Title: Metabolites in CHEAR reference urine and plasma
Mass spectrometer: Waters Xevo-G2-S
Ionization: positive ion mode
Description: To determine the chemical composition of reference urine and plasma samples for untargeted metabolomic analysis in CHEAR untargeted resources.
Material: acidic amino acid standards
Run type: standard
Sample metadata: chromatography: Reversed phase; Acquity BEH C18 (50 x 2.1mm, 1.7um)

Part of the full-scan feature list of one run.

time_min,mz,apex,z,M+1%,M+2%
1.50,765.632,4.6e2,-,-,-
1.50,541.103,4.1e2,-,-,-
1.50,1004.714,3.9e2,-,-,-
1.50,1096.570,3.8e2,-,-,-
1.50,585.028,3.5e2,-,-,-
1.50,1131.706,3.5e2,-,-,-
1.50,271.033,3.1e2,-,-,-
1.50,1090.549,2.6e2,-,-,-
1.50,1175.293,2.5e2,-,-,-
1.51,1131.761,1.1e3,-,-,-
1.51,766.155,6.7e2,2,72,-
1.51,59.073,5.4e2,-,-,-
1.51,1096.953,4.1e2,-,-,-
1.51,58.986,2.8e2,-,-,-
1.51,59.196,2.6e2,-,-,-
1.53,1007.197,1.1e3,-,-,-
1.53,255.057,1.1e3,-,-,-
1.53,1089.271,1.1e3,3,121,-
1.53,880.267,7.5e2,-,-,-
1.53,753.650,6.8e2,-,-,-
1.53,1089.894,6.4e2,-,-,-
1.53,767.185,5.0e2,-,-,-
1.53,526.114,4.3e2,-,-,-
1.53,640.163,4.2e2,2,97,-
1.55,765.201,9.2e2,-,-,-
1.55,585.039,8.5e2,-,-,-
1.55,766.209,7.8e2,-,-,-
1.55,1004.751,7.5e2,-,-,-
1.55,1132.288,7.2e2,-,-,-
1.55,792.154,6.2e2,-,-,-
1.55,127.056,4.5e2,-,-,-
1.55,892.242,3.8e2,-,-,-
1.55,1006.574,3.1e2,-,-,-
1.56,1006.731,9.9e2,-,-,-
1.56,890.688,9.5e2,-,-,-
1.56,505.126,7.5e2,-,-,-
1.56,1131.723,7.0e2,1,73,-
1.56,1131.830,5.7e2,-,-,-
1.56,891.720,5.7e2,-,-,-
1.56,792.138,5.1e2,-,-,-
1.56,126.046,4.6e2,-,-,-
1.56,1180.264,4.0e2,-,-,-
1.56,1172.670,4.0e2,3,186,-
1.56,1017.210,2.6e2,-,-,-
1.58,1173.331,8.9e2,-,-,-
1.58,755.626,8.1e2,-,-,-
1.58,327.977,7.7e2,-,-,-
1.58,1089.325,6.5e2,-,-,-
1.58,1173.206,6.1e2,-,-,-
1.58,1097.607,4.3e2,-,-,-
1.58,1173.876,4.1e2,-,-,-
1.58,1174.353,3.6e2,-,-,-
1.58,526.108,3.6e2,-,-,-
1.60,1172.948,1.1e3,1,117,-
1.60,1089.557,9.1e2,-,-,-
1.60,525.094,8.4e2,-,-,-
1.60,629.626,7.0e2,-,-,-
1.60,891.166,6.9e2,-,-,-
1.60,1090.235,6.2e2,-,-,-
1.60,1089.999,5.3e2,-,-,-
1.60,1090.926,5.0e2,-,-,-
1.60,514.105,4.9e2,-,-,-
1.60,758.200,4.9e2,-,-,-
1.60,1005.850,4.1e2,-,-,-
1.60,250.053,4.0e2,-,-,-
1.60,168.072,3.1e2,-,-,-
1.60,597.067,2.9e2,-,-,-
1.60,1032.204,2.8e2,-,-,-
1.62,1180.615,7.1e2,-,-,-
1.62,899.194,6.3e2,-,-,-
1.62,274.999,5.7e2,-,-,-
1.62,773.151,4.7e2,-,-,-
1.62,1097.216,4.1e2,-,-,-
1.62,784.152,3.5e2,-,-,-
1.62,514.622,3.4e2,-,-,-
1.62,1005.612,3.3e2,-,-,-
1.62,899.710,3.3e2,-,-,-
1.62,1180.246,3.3e2,-,-,-
1.62,1097.922,3.0e2,-,-,-
1.62,59.166,2.6e2,-,-,-
1.64,128.066,9.1e2,-,-,-
1.64,276.047,8.4e2,-,-,-
1.64,1089.664,8.2e2,-,-,-
1.64,1130.823,6.6e2,-,-,-
1.64,881.700,5.9e2,-,-,-
1.64,1090.308,5.6e2,-,-,-
1.64,777.143,5.5e2,-,-,-
1.64,1097.565,5.3e2,-,-,-
1.64,1004.261,5.1e2,-,-,-
1.64,773.673,4.2e2,-,-,-
1.64,1027.201,3.5e2,-,-,-
1.64,598.051,3.4e2,-,-,-
1.65,1173.635,1.1e3,-,-,-
1.65,777.160,8.5e2,1,35,-
1.65,502.101,8.4e2,-,-,-
1.65,1173.016,5.9e2,1,93,-
1.65,1004.214,5.7e2,-,-,-
1.65,879.191,5.3e2,-,-,-
1.65,774.156,5.0e2,-,-,-
1.65,271.041,4.9e2,-,-,-
1.65,758.217,4.9e2,-,-,-
1.65,541.061,4.8e2,-,-,-
1.65,1004.738,4.5e2,-,-,-
1.65,648.140,4.0e2,-,-,-
1.65,1180.302,4.0e2,-,-,-
1.65,222.020,3.9e2,-,-,-
1.65,1174.927,3.4e2,-,-,-
1.65,1097.289,3.1e2,-,-,-
1.65,563.069,3.0e2,-,-,-
1.65,881.154,2.6e2,-,-,-
1.67,115.058,1.1e3,-,-,-
1.67,1089.242,1.0e3,1,81,-
1.67,765.141,9.4e2,-,-,-
1.67,1090.582,8.6e2,-,-,-
1.67,291.034,8.5e2,-,-,-
1.67,878.717,7.0e2,-,-,-
1.67,639.621,5.7e2,-,-,-
1.67,630.170,4.9e2,-,-,-
1.67,1012.930,4.8e2,-,-,-
1.67,929.539,3.4e2,-,-,-
1.67,807.079,3.0e2,-,-,-
1.69,1089.222,9.4e2,-,-,-
1.69,1131.249,8.5e2,1,68,-
1.69,881.189,8.4e2,-,-,-
1.69,1089.967,6.1e2,-,-,-
1.69,1172.569,6.0e2,-,-,-
1.69,1005.903,4.7e2,-,-,-
1.69,766.132,4.5e2,-,-,-
1.69,1131.813,4.4e2,-,-,-
1.69,778.147,4.4e2,-,-,-
1.69,814.122,3.5e2,-,-,-
1.70,155.066,9.1e2,-,-,-
1.70,756.654,7.5e2,2,129,-
1.70,630.134,7.2e2,-,-,-
1.70,781.134,6.3e2,-,-,-
1.70,1017.230,5.0e2,2,90,-
1.70,502.090,4.9e2,-,-,-
1.70,767.189,4.8e2,-,-,-
1.70,1181.249,4.2e2,-,-,-
1.70,208.019,4.0e2,-,-,-
1.70,396.579,3.9e2,-,-,-
1.70,522.612,3.6e2,-,-,-
1.70,1005.869,3.5e2,-,-,-
1.72,598.074,6.8e2,-,-,-
1.72,1130.715,5.1e2,-,-,-
1.72,1090.950,4.0e2,-,-,-
1.72,1172.650,3.9e2,3,138,-
1.72,1043.186,3.9e2,-,-,-
1.72,1012.589,3.8e2,-,-,-
1.72,929.208,2.7e2,-,-,-
1.74,766.156,9.8e2,-,-,-
1.74,1007.191,6.7e2,-,-,-
1.74,250.052,6.3e2,-,-,-
1.74,648.634,5.6e2,-,-,-
1.74,505.108,5.5e2,-,-,-
1.74,639.669,4.9e2,-,-,-
1.74,757.239,4.7e2,-,-,-
1.74,1008.290,4.3e2,-,-,-
1.74,655.116,4.3e2,-,-,-
1.74,504.161,3.9e2,-,-,-
1.74,776.659,3.6e2,-,-,-
1.74,753.134,3.5e2,-,-,-
1.74,880.152,3.5e2,-,-,-
1.74,1107.263,2.7e2,-,-,-
1.75,899.182,7.2e2,-,-,-
1.75,629.185,6.8e2,-,-,-
1.75,155.078,6.7e2,-,-,-
1.75,1089.976,5.6e2,-,-,-
1.75,1013.259,5.6e2,-,-,-
1.75,647.597,5.1e2,-,-,-
1.75,1006.791,5.0e2,-,-,-
1.75,784.142,4.8e2,-,-,-
1.75,1005.924,4.7e2,-,-,-
1.75,1088.984,4.3e2,-,-,-
1.75,525.144,3.7e2,-,-,-
1.75,236.020,2.4e2,-,-,-
1.77,880.749,1.0e3,-,-,-
1.77,1173.249,9.4e2,3,110,-
1.77,753.684,9.2e2,-,-,-
1.77,585.047,8.5e2,-,-,-
1.77,890.728,5.3e2,-,-,-
1.77,514.123,5.1e2,-,-,-
1.77,1096.924,4.7e2,-,-,-
1.77,1013.900,4.2e2,-,-,-
1.77,785.157,4.0e2,-,-,-
1.77,1090.206,3.5e2,-,-,-
1.77,793.125,3.5e2,-,-,-
1.77,1132.331,2.5e2,-,-,-
1.79,1008.258,8.5e2,-,-,-
1.79,139.071,8.3e2,-,-,-
1.79,170.097,7.8e2,-,-,-
1.79,906.185,6.4e2,1,91,-
1.79,738.198,5.9e2,-,-,-
1.79,1089.296,5.7e2,-,-,-
1.79,327.982,5.4e2,-,-,-
1.79,1028.213,5.0e2,-,-,-
1.79,1132.776,5.0e2,-,-,-
1.79,878.727,4.1e2,-,-,-
1.79,172.076,3.4e2,-,-,-
1.79,930.219,3.2e2,-,-,-
1.79,1172.674,3.2e2,-,-,-
1.80,291.028,1.1e3,-,-,-
1.80,881.205,8.9e2,-,-,-
1.80,628.692,7.6e2,-,-,-
1.80,891.679,6.3e2,-,-,-
1.80,640.645,6.1e2,-,-,-
1.80,1172.624,5.9e2,-,-,-
1.80,1096.574,5.7e2,-,-,-
1.80,879.774,5.2e2,-,-,-
1.80,420.147,4.4e2,-,-,-
1.80,774.119,4.2e2,-,-,-
1.80,929.559,4.1e2,-,-,-
1.80,757.145,3.9e2,-,-,-
1.80,900.179,3.9e2,-,-,-
1.82,648.128,9.4e2,-,-,-
1.82,276.052,7.0e2,-,-,-
1.82,765.220,6.0e2,-,-,-
1.82,1173.318,5.6e2,-,-,-
1.82,1013.585,5.3e2,-,-,-
1.82,906.660,4.5e2,-,-,-
1.82,1018.549,4.1e2,-,-,-
1.82,781.182,4.0e2,-,-,-
1.82,563.060,3.4e2,-,-,-
1.84,766.149,7.7e2,-,-,-
1.84,765.710,7.4e2,-,-,-
1.84,1089.257,6.1e2,-,-,-
1.84,1027.230,5.6e2,-,-,-
1.84,792.124,5.0e2,-,-,-
1.84,782.132,4.9e2,-,-,-
1.84,1004.246,4.5e2,-,-,-
1.84,273.040,4.4e2,-,-,-
1.84,640.677,4.4e2,-,-,-
1.84,1130.740,4.3e2,2,116,-
1.84,792.162,4.1e2,-,-,-
1.84,1097.281,4.0e2,-,-,-
1.84,899.237,3.6e2,-,-,-
1.86,892.212,1.0e3,-,-,-
1.86,898.695,9.3e2,1,75,-
1.86,890.708,9.1e2,2,126,-
1.86,777.142,9.0e2,-,-,-
1.86,766.662,7.9e2,2,64,-
1.86,144.081,7.4e2,-,-,-
1.86,1130.759,5.9e2,-,-,-
1.86,505.117,5.3e2,-,-,-
1.86,597.076,5.2e2,-,-,-
1.86,793.162,4.7e2,-,-,-
1.86,1180.610,4.5e2,3,117,-
1.86,523.101,4.4e2,-,-,-
1.86,1012.570,3.6e2,-,-,-
1.86,1090.624,3.1e2,-,-,-
1.87,396.568,8.7e2,-,-,-
1.87,541.074,7.8e2,-,-,-
1.87,814.097,7.1e2,-,-,-
1.87,156.082,6.7e2,-,-,-
1.87,907.165,5.8e2,-,-,-
1.87,640.120,5.0e2,2,72,-
1.87,899.196,4.8e2,2,146,-
1.87,1013.616,4.4e2,-,-,-
1.87,128.070,4.2e2,-,-,-
1.89,777.188,1.1e3,-,-,-
1.89,773.164,7.3e2,2,56,-
1.89,582.078,7.0e2,-,-,-
1.89,808.094,5.5e2,-,-,-
1.89,1173.233,5.5e2,-,-,-
1.89,907.142,5.3e2,-,-,-
1.89,890.659,4.7e2,-,-,-
1.89,640.175,4.4e2,-,-,-
1.89,600.060,4.3e2,-,-,-
1.89,641.152,4.3e2,-,-,-
1.89,1131.308,3.8e2,-,-,-
1.91,890.693,9.0e2,-,-,-
1.91,522.088,8.7e2,-,-,-
1.91,155.077,7.3e2,-,-,-
1.91,891.235,6.4e2,-,-,-
1.91,757.159,6.4e2,-,-,-
1.91,752.166,6.0e2,-,-,-
1.91,526.112,5.9e2,-,-,-
1.91,776.657,5.1e2,-,-,-
1.91,629.674,4.1e2,-,-,-
1.91,585.024,3.6e2,-,-,-
1.91,782.653,3.6e2,-,-,-
1.91,777.678,3.5e2,-,-,-
1.93,640.635,8.0e2,-,-,-
1.93,773.649,6.4e2,2,117,-
1.93,756.244,6.4e2,-,-,-
1.93,655.107,5.5e2,-,-,-
1.93,278.518,5.3e2,-,-,-
1.93,396.586,5.3e2,-,-,-
1.93,1024.215,5.2e2,-,-,-
1.93,755.645,4.6e2,-,-,-
1.93,1025.188,4.3e2,-,-,-
1.94,792.117,7.3e2,-,-,-
1.94,582.128,6.8e2,-,-,-
1.94,880.250,5.9e2,-,-,-
1.94,774.169,5.8e2,-,-,-
1.94,1013.244,5.0e2,-,-,-
1.94,1059.167,4.8e2,-,-,-
1.94,639.601,3.2e2,-,-,-
1.96,782.147,7.5e2,-,-,-
1.96,757.214,7.4e2,-,-,-
1.96,899.174,5.6e2,-,-,-
1.96,126.045,5.2e2,-,-,-
1.96,906.650,5.2e2,-,-,-
1.96,1028.245,5.0e2,-,-,-
1.96,778.144,4.0e2,-,-,-
1.96,780.162,3.2e2,-,-,-
1.96,195.549,2.6e2,-,-,-
1.98,891.733,6.4e2,-,-,-
1.98,781.141,6.1e2,-,-,-
1.98,655.614,5.7e2,2,86,-
1.98,530.080,5.7e2,-,-,-
1.98,648.117,5.7e2,-,-,-
1.98,794.130,5.3e2,-,-,-
1.98,782.176,4.7e2,-,-,-
1.98,1058.141,4.5e2,-,-,-
1.98,504.110,4.5e2,-,-,-
1.98,906.704,4.4e2,-,-,-
1.98,782.113,4.1e2,-,-,-
1.98,175.032,3.8e2,-,-,-
1.98,1065.183,3.6e2,-,-,-
2.00,522.104,8.9e2,-,-,-
2.00,170.095,8.2e2,-,-,-
2.00,168.085,7.5e2,-,-,-
2.00,279.017,6.7e2,-,-,-
2.00,1058.168,6.5e2,-,-,-
2.00,807.102,5.7e2,-,-,-
2.00,569.058,5.6e2,-,-,-
2.00,525.073,5.1e2,-,-,-
2.00,910.160,4.7e2,-,-,-
2.00,776.645,4.6e2,-,-,-
2.00,597.033,4.4e2,-,-,-
2.00,766.704,4.0e2,-,-,-
2.00,169.087,3.9e2,-,-,-
2.01,765.644,1.0e3,-,-,-
2.01,239.055,9.0e2,-,-,-
2.01,778.166,8.6e2,-,-,-
2.01,1043.168,7.3e2,-,-,-
2.01,774.131,6.2e2,-,-,-
2.01,327.980,6.0e2,-,-,-
2.01,1025.209,5.9e2,-,-,-
2.01,650.631,5.5e2,-,-,-
2.01,1027.240,5.4e2,-,-,-
2.01,852.085,5.0e2,-,-,-
2.01,784.126,4.1e2,-,-,-
2.01,753.153,3.8e2,-,-,-
2.01,197.107,3.8e2,-,-,-
2.01,739.207,3.5e2,-,-,-
2.01,559.077,3.3e2,-,-,-
2.03,291.025,8.7e2,-,-,-
2.03,648.137,7.8e2,2,54,-
2.03,128.065,7.4e2,-,-,-
2.03,792.141,7.0e2,-,-,-
2.03,784.155,6.3e2,2,67,-
2.03,585.065,5.8e2,-,-,-
2.03,530.096,4.9e2,-,-,-
2.03,785.139,4.8e2,-,-,-
2.03,583.084,4.5e2,-,-,-
2.03,168.074,4.4e2,-,-,-
2.03,666.613,4.3e2,-,-,-
2.03,785.171,4.0e2,-,-,-
2.03,815.146,3.4e2,-,-,-
2.05,237.085,9.9e2,-,-,-
2.05,396.572,9.5e2,-,-,-
2.05,648.106,8.9e2,-,-,-
2.05,523.090,7.4e2,-,-,-
2.05,756.217,7.2e2,-,-,-
2.05,582.069,7.1e2,-,-,-
2.05,1027.212,6.8e2,-,-,-
2.05,155.070,6.8e2,-,-,-
2.05,160.083,6.0e2,-,-,-
2.05,833.165,5.9e2,-,-,-
2.05,157.088,5.8e2,-,-,-
2.05,836.122,5.0e2,-,-,-
2.05,301.516,4.9e2,-,-,-
2.05,781.114,4.9e2,-,-,-
2.05,780.646,4.7e2,-,-,-
2.05,533.080,4.1e2,-,-,-
2.05,522.620,3.8e2,-,-,-
2.06,658.605,9.7e2,-,-,-
2.06,271.545,7.2e2,-,-,-
2.06,757.185,6.3e2,-,-,-
2.06,194.517,5.8e2,-,-,-
2.06,404.071,5.5e2,-,-,-
2.06,272.027,5.4e2,-,-,-
2.06,157.085,5.0e2,-,-,-
2.06,404.551,4.4e2,-,-,-
2.06,781.171,4.4e2,-,-,-
2.06,902.192,4.1e2,-,-,-
2.08,167.014,9.4e2,-,-,-
2.08,238.072,9.4e2,-,-,-
2.08,773.661,6.9e2,2,117,-
2.08,765.711,5.6e2,-,-,-
2.08,280.031,5.3e2,-,-,-
2.08,604.081,5.2e2,-,-,-
2.08,807.076,5.0e2,-,-,-
2.08,585.016,3.4e2,-,-,-
2.10,639.629,1.1e3,-,-,-
2.10,598.049,9.0e2,-,-,-
2.10,776.208,8.6e2,-,-,-
2.10,155.072,8.5e2,-,-,-
